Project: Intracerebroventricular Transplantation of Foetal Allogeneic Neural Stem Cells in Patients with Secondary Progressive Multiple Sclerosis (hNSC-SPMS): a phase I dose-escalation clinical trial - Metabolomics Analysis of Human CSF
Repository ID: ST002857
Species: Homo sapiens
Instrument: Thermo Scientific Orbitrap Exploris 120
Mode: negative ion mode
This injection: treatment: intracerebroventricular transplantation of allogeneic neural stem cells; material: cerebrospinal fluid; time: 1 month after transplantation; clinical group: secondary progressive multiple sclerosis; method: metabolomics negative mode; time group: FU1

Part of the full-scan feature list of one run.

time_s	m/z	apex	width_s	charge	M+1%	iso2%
226	703.5975	9.4e4	3	-	-	-
226	311.0993	9.2e4	4	-	-	-
226	231.0874	9.1e4	2	-	-	-
226	145.0258	8.2e4	2	-	-	-
226	179.0562	8.2e4	5	-	-	-
226	259.1189	7.1e4	2	-	-	-
226	113.0244	6.5e4	33	-	-	-
226	156.9986	6.3e4	1	-	-	-
226	103.0401	1.1e6	2	-	-	-
226	103.0037	3.8e5	3	-	-	-
226	179.0350	3.5e5	2	-	-	-
226	94.9807	3.4e5	2	-	-	-
226	216.0626	3.1e5	2	-	-	-
226	232.9246	3.0e5	2	-	-	-
226	172.9579	2.8e5	2	-	-	-
226	165.0194	2.2e5	4	-	-	-
226	136.8632	2.2e5	2	-	-	-
226	174.8871	2.1e5	7	-	-	-
226	519.1037	2.1e5	3	1	34	-
226	117.0193	2.0e5	2	-	-	-
226	159.0663	1.6e5	4	-	-	-
226	75.0088	1.5e5	4	-	-	-
226	116.0353	1.5e5	2	-	-	-
226	536.3810	1.3e5	4	-	-	-
226	202.0470	1.3e5	2	-	-	-
226	595.1746	1.2e5	3	-	-	-
226	198.9316	1.2e5	5	-	-	-
226	131.0350	1.2e5	5	-	-	-
226	403.3248	1.1e5	3	-	-	-
226	300.0982	1.1e5	3	-	-	-
226	173.0455	1.0e5	3	-	-	-
226	72.9931	9.7e4	2	-	-	-
226	687.5784	9.6e4	3	-	-	-
226	130.9573	8.3e4	3	-	-	-
226	189.0769	7.1e4	2	-	-	-
226	519.3907	6.7e5	3	-	-	-
226	445.0847	6.2e5	7	1	31	27
226	593.1224	5.6e5	7	1	42	33
226	669.1208	4.9e5	2	-	-	-
226	116.9725	3.1e5	4	-	-	-
